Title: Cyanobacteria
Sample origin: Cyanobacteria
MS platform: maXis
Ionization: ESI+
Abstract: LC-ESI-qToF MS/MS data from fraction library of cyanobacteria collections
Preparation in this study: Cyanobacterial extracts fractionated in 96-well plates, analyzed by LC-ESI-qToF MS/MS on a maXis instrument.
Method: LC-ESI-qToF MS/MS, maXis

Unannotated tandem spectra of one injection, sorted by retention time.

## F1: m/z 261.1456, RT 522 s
[259.276,89]; [259.218,36]; [259.082,100]; [235.893,41]; [232.862,48]; [221.935,34]; [217.925,44]; [215.137,39]; [200.099,33]; [187.061,45]; [173.101,41]; [155.010,39]; [142.172,45]

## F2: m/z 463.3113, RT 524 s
[461.110,73]; [460.743,67]; [448.338,76]; [393.986,71]; [390.832,65]; [389.221,75]; [351.700,100]; [237.172,84]; [195.145,100]; [118.988,84]

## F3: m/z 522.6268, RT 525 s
[519.295,85]; [519.132,71]; [504.436,77]; [421.350,65]; [407.846,73]; [403.693,65]; [380.077,62]; [373.207,65]; [329.204,88]; [253.888,71]; [247.102,74]; [226.947,76]; [170.999,100]; [166.081,68]

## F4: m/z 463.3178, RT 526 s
[461.434,61]; [461.332,70]; [461.195,95]; [428.944,72]; [406.725,59]; [403.825,72]; [346.062,92]; [327.936,100]; [261.967,79]; [180.078,59]; [172.836,77]; [169.084,74]; [108.082,70]

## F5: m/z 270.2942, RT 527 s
[248.154,50]; [239.171,57]; [237.215,68]; [231.138,100]; [201.085,62]; [200.913,61]; [184.119,49]; [171.033,50]; [153.961,62]; [135.006,50]; [129.956,76]; [117.933,54]; [101.099,68]; [85.035,71]

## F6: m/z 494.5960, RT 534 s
[492.558,77]; [471.310,67]; [450.821,75]; [424.899,100]; [378.822,67]; [352.922,92]; [350.314,66]; [294.948,80]; [288.925,80]; [240.272,70]; [226.955,69]; [201.995,67]; [158.961,79]; [144.083,82]

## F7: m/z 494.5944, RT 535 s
[492.537,68]; [492.291,50]; [362.874,52]; [316.201,41]; [288.915,43]; [285.813,46]; [267.109,40]; [228.137,51]; [226.949,100]; [220.934,51]; [217.094,46]; [165.062,39]; [158.014,39]; [149.062,41]

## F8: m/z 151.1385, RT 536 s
[136.107,26]; [135.105,100]; [134.095,31]; [121.092,26]; [120.085,57]

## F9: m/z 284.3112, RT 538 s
[267.217,100]; [266.203,72]; [261.896,65]; [247.239,76]; [215.890,60]; [214.216,69]; [209.192,52]; [196.986,59]; [193.004,60]; [187.902,53]; [170.124,59]; [139.118,63]; [103.096,55]; [102.095,73]

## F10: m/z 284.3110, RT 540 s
[282.286,66]; [265.253,72]; [223.949,98]; [219.172,74]; [214.163,70]; [197.243,75]; [175.845,75]; [159.117,89]; [158.964,66]; [139.148,80]; [126.968,64]; [125.096,69]; [116.108,85]; [109.103,100]

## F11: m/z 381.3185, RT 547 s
[379.211,51]; [377.248,23]; [365.336,29]; [349.031,30]; [343.186,23]; [336.864,23]; [318.872,27]; [295.126,31]; [239.237,25]; [175.951,20]; [128.119,29]; [123.113,25]; [109.128,28]; [109.099,100]

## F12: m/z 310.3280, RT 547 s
[293.281,91]; [275.271,100]; [251.236,28]; [223.203,30]; [219.205,30]; [191.171,37]; [167.142,39]; [165.173,37]; [157.143,37]; [153.125,28]; [137.023,33]; [135.118,64]; [114.087,41]; [81.018,28]

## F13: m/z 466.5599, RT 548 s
[463.786,100]; [463.297,43]; [462.245,42]; [399.246,49]; [397.316,44]; [359.170,41]; [351.847,47]; [326.345,47]; [244.072,56]; [243.944,47]; [242.288,46]; [214.250,44]; [194.942,68]; [158.964,56]

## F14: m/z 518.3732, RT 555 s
[515.370,70]; [485.288,84]; [405.833,88]; [381.304,100]; [347.096,61]; [336.852,57]; [320.865,75]; [309.259,64]; [298.338,58]; [277.221,78]; [275.164,70]; [274.247,76]; [273.144,69]; [270.309,55]

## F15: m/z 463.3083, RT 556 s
[461.239,53]; [441.013,49]; [428.226,51]; [415.835,48]; [403.183,43]; [394.218,100]; [376.823,53]; [327.928,56]; [318.136,53]; [284.812,55]; [270.313,42]; [259.109,56]; [232.132,70]; [127.148,64]

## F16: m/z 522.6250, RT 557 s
[520.349,56]; [503.420,61]; [491.740,60]; [485.797,63]; [479.167,60]; [456.840,70]; [455.271,66]; [385.830,61]; [290.160,59]; [289.168,61]; [275.894,63]; [270.308,100]; [253.991,57]; [184.893,71]

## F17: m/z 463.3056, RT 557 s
[457.295,64]; [420.910,89]; [404.275,100]; [376.854,71]; [367.328,91]; [337.170,73]; [214.117,85]; [189.091,73]

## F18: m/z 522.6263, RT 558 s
[520.826,52]; [520.322,100]; [503.458,55]; [503.320,49]; [454.321,53]; [443.453,61]; [385.252,73]; [355.297,51]; [329.104,64]; [311.201,49]; [298.352,58]; [270.315,87]; [194.057,67]; [158.972,58]

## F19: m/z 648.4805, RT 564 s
[645.435,68]; [643.268,62]; [632.503,69]; [611.389,74]; [512.724,62]; [444.876,100]; [444.832,62]; [415.263,87]; [353.064,73]; [351.268,64]; [337.108,74]; [306.896,96]; [294.931,76]; [226.956,82]

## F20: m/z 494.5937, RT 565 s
[492.549,57]; [492.294,59]; [464.263,27]; [463.284,35]; [406.865,26]; [402.222,30]; [395.221,26]; [362.921,36]; [288.928,56]; [227.214,30]; [226.951,100]; [134.998,36]; [107.043,29]; [90.973,32]

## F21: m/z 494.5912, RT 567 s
[492.548,68]; [491.305,88]; [463.273,63]; [455.311,47]; [411.158,46]; [358.154,58]; [347.160,55]; [314.813,47]; [310.851,50]; [305.148,50]; [249.137,46]; [226.952,100]; [165.135,47]; [158.960,65]

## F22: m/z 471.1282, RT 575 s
[469.297,39]; [469.263,34]; [468.528,23]; [455.256,16]; [377.852,15]; [336.923,30]; [333.869,16]; [286.036,18]; [225.203,19]; [209.122,14]; [187.056,15]; [172.116,100]; [128.142,25]; [116.053,18]

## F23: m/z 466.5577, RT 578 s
[464.375,68]; [464.275,35]; [463.787,100]; [463.316,35]; [463.268,35]; [411.704,34]; [399.895,32]; [399.245,32]; [384.777,35]; [379.212,37]; [313.111,32]; [279.024,38]; [243.286,34]; [242.286,34]

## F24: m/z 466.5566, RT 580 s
[464.293,100]; [463.781,93]; [463.294,78]; [449.227,29]; [431.279,30]; [339.166,34]; [312.833,32]; [265.963,45]; [246.853,29]; [215.933,34]; [158.967,45]; [149.029,29]; [143.106,29]; [129.986,29]

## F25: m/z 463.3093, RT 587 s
[461.366,43]; [395.919,43]; [394.222,43]; [393.198,100]; [343.162,40]; [342.196,43]; [329.175,45]; [315.185,49]; [261.081,45]; [254.875,52]; [242.276,45]; [242.162,44]; [240.113,55]; [226.951,44]

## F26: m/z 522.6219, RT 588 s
[520.580,100]; [519.828,43]; [503.308,43]; [490.809,36]; [486.305,41]; [481.272,37]; [441.297,47]; [388.843,46]; [320.865,78]; [271.022,40]; [228.964,38]; [184.890,44]; [158.146,39]; [134.934,38]

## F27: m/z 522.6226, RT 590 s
[520.574,79]; [465.264,77]; [456.290,51]; [455.317,53]; [454.193,67]; [435.231,51]; [388.853,56]; [380.788,53]; [355.231,50]; [320.858,100]; [283.255,51]; [252.871,87]; [177.059,57]; [123.041,67]

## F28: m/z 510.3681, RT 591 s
[508.865,9]; [508.811,10]; [508.572,100]; [508.328,18]; [507.332,18]; [499.853,9]; [499.348,10]; [493.373,9]; [444.739,9]; [402.303,9]; [363.128,10]; [359.195,9]; [192.065,9]; [175.071,10]

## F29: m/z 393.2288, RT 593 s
[391.269,53]; [391.155,56]; [390.266,79]; [390.195,56]; [389.241,53]; [389.173,100]; [375.325,54]; [362.181,68]; [361.253,54]; [337.140,57]; [280.099,62]; [262.169,57]; [226.951,75]; [195.127,56]

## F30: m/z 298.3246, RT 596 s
[296.151,100]; [265.820,79]; [258.068,61]; [239.152,85]; [236.146,70]; [214.221,80]; [185.894,85]; [184.886,79]; [176.073,72]

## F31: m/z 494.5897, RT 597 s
[492.542,32]; [491.338,42]; [463.288,45]; [455.322,32]; [416.812,28]; [395.235,37]; [373.196,28]; [370.265,43]; [362.908,28]; [292.917,28]; [288.223,27]; [234.925,27]; [226.950,100]; [200.109,28]

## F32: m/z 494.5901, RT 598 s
[492.544,54]; [492.312,52]; [457.297,20]; [455.304,23]; [393.207,24]; [362.917,25]; [362.184,27]; [288.924,55]; [270.311,21]; [243.278,21]; [242.283,26]; [226.950,100]; [219.062,20]; [158.965,41]

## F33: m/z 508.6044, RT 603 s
[505.561,70]; [479.766,75]; [444.306,72]; [442.266,93]; [326.231,72]; [298.271,77]; [285.308,73]; [259.114,78]; [240.962,77]; [226.942,77]; [200.103,80]; [199.091,100]; [147.078,70]; [142.061,97]

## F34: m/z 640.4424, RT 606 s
[569.319,100]; [515.263,68]; [446.894,84]; [444.843,73]; [416.832,63]; [401.940,76]; [362.923,97]; [322.201,70]; [291.886,65]; [285.237,71]; [254.176,63]; [242.930,73]; [173.076,63]; [158.966,76]

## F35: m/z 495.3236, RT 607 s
[493.545,20]; [493.312,23]; [493.252,17]; [463.271,17]; [430.914,32]; [378.817,17]; [378.736,18]; [362.921,25]; [305.785,21]; [270.321,29]; [226.952,100]; [158.963,30]; [153.072,18]; [90.973,17]

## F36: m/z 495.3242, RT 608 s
[467.335,10]; [464.282,14]; [463.774,11]; [463.266,13]; [453.786,15]; [437.234,14]; [352.024,12]; [312.819,10]; [242.286,15]; [226.950,100]; [210.114,13]; [184.891,11]; [158.965,30]; [90.975,10]

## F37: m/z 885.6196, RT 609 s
[815.520,10]; [497.350,9]; [497.310,12]; [496.298,31]; [495.297,100]; [494.561,12]; [466.541,9]; [413.321,8]; [413.267,26]; [320.872,9]; [226.952,19]; [200.957,11]; [158.966,10]; [123.087,11]

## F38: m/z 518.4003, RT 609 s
[516.864,40]; [474.322,90]; [473.318,82]; [451.368,86]; [449.153,41]; [434.285,43]; [362.187,58]; [361.195,100]; [311.926,41]; [296.312,47]; [270.318,68]; [186.084,38]; [184.110,45]; [166.090,42]

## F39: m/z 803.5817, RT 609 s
[801.507,13]; [800.501,12]; [737.517,8]; [606.689,9]; [518.851,8]; [414.269,35]; [413.266,100]; [409.165,9]; [356.916,9]; [336.939,9]; [329.084,13]; [302.143,9]; [301.139,16]; [226.950,21]

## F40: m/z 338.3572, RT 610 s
[322.320,20]; [321.315,100]; [304.303,25]; [303.307,42]; [282.277,15]; [254.248,18]; [237.257,15]; [226.217,24]; [198.182,17]; [170.152,17]; [149.130,18]; [135.117,17]; [123.115,20]; [96.088,19]

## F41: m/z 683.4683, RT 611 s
[680.423,71]; [638.819,74]; [613.365,100]; [589.892,76]; [550.466,78]; [507.304,88]; [490.315,78]; [469.346,76]; [401.940,91]; [355.089,98]; [347.180,97]; [287.149,100]; [163.096,91]; [158.962,83]

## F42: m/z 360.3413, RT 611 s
[358.354,22]; [341.188,24]; [305.152,22]; [287.163,27]; [233.134,21]; [226.955,48]; [223.085,23]; [222.112,21]; [203.038,21]; [185.886,29]; [158.962,100]; [132.994,28]

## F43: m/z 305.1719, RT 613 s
[303.191,67]; [303.140,100]; [303.104,90]; [303.060,79]; [275.030,64]; [261.004,83]; [238.909,77]; [228.085,50]; [184.888,54]; [157.084,64]; [127.072,67]

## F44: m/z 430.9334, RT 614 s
[429.305,11]; [429.244,8]; [429.168,13]; [428.252,9]; [428.222,7]; [415.246,11]; [343.175,8]; [327.195,6]; [311.290,7]; [303.097,6]; [227.961,7]; [226.950,100]; [184.891,6]; [158.960,16]

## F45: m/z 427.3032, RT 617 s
[425.483,8]; [424.757,11]; [424.487,14]; [424.271,10]; [397.239,10]; [394.159,9]; [325.198,8]; [312.046,8]; [299.038,8]; [294.929,10]; [235.050,8]; [226.952,100]; [158.963,13]; [123.116,10]

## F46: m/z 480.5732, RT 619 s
[441.298,81]; [411.733,56]; [399.686,62]; [397.747,49]; [389.292,63]; [329.225,52]; [297.162,62]; [294.196,56]; [289.193,87]; [273.097,53]; [265.959,100]; [242.289,51]; [226.948,52]; [121.062,64]

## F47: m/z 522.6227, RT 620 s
[520.580,100]; [520.489,32]; [504.141,26]; [501.941,29]; [485.454,34]; [433.266,26]; [388.846,41]; [337.136,27]; [320.855,43]; [315.154,30]; [301.189,31]; [273.097,26]; [270.314,49]; [155.108,33]

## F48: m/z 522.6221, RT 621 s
[520.784,31]; [520.579,100]; [520.333,31]; [434.436,31]; [389.257,30]; [347.262,30]; [276.173,35]; [270.314,46]; [254.277,46]; [252.875,28]; [226.951,34]; [207.899,28]; [184.887,28]; [173.076,30]

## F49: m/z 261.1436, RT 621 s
[259.273,56]; [259.156,57]; [259.112,100]; [259.082,68]; [258.280,59]; [188.104,65]; [182.083,79]; [157.004,60]; [132.939,84]; [131.110,76]; [126.961,54]

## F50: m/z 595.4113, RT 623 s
[563.352,56]; [562.370,60]; [526.349,63]; [525.287,100]; [509.272,59]; [391.175,58]; [362.927,85]; [323.049,64]; [320.862,53]; [310.954,59]; [252.269,54]; [226.959,68]; [171.064,55]; [158.965,63]

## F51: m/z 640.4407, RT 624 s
[617.906,64]; [576.372,61]; [570.312,62]; [567.355,54]; [555.169,55]; [406.269,57]; [364.894,54]; [350.865,59]; [295.200,62]; [284.279,54]; [274.140,70]; [265.962,84]; [226.953,100]; [167.102,54]

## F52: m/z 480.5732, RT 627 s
[478.958,59]; [478.311,62]; [477.341,51]; [477.152,52]; [461.278,84]; [442.327,51]; [441.298,100]; [363.865,57]; [284.194,52]; [228.272,54]; [197.070,49]; [188.107,49]; [173.084,59]; [121.060,49]

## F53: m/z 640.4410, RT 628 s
[637.462,100]; [636.549,53]; [621.399,55]; [569.391,49]; [569.149,59]; [467.366,54]; [407.104,48]; [298.898,48]; [255.219,46]; [243.114,46]; [228.964,65]; [226.954,96]; [186.122,49]; [140.973,48]

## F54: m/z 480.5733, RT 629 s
[478.277,52]; [446.294,52]; [442.307,84]; [441.292,100]; [397.152,42]; [345.899,35]; [335.272,39]; [321.128,46]; [279.148,42]; [254.294,43]; [229.268,39]; [226.955,58]; [184.889,51]; [162.850,37]

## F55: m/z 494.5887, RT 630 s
[492.543,15]; [463.780,11]; [458.938,15]; [453.477,12]; [452.474,15]; [430.922,12]; [427.286,11]; [403.842,12]; [362.929,27]; [352.895,11]; [294.934,11]; [242.282,20]; [226.950,100]; [223.029,10]

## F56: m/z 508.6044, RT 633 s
[506.298,58]; [505.309,65]; [492.545,61]; [469.322,80]; [443.302,70]; [441.290,66]; [306.889,100]; [284.315,70]; [282.315,63]; [271.341,70]; [265.956,84]; [258.286,68]; [256.301,86]; [114.126,61]

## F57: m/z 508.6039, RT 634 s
[506.541,68]; [475.321,63]; [465.249,59]; [441.296,100]; [437.271,48]; [437.228,53]; [430.902,52]; [372.844,48]; [347.149,70]; [304.977,56]; [256.259,48]; [247.772,49]; [240.269,48]; [158.966,56]

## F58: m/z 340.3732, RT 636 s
[338.338,100]; [338.296,34]; [305.244,38]; [260.186,47]; [228.230,40]; [224.876,33]; [191.099,36]; [190.903,33]; [184.889,34]; [177.113,46]; [156.136,45]; [134.999,43]

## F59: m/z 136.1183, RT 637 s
[134.093,23]; [122.096,41]; [121.087,100]; [120.081,18]; [120.057,16]; [107.072,55]; [106.061,18]; [92.049,21]; [51.037,12]

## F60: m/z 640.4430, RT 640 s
[637.703,55]; [637.384,72]; [621.368,59]; [519.300,56]; [427.306,69]; [389.268,55]; [368.857,55]; [364.901,55]; [347.789,58]; [346.806,67]; [226.950,91]; [186.089,54]; [165.005,55]; [158.964,100]
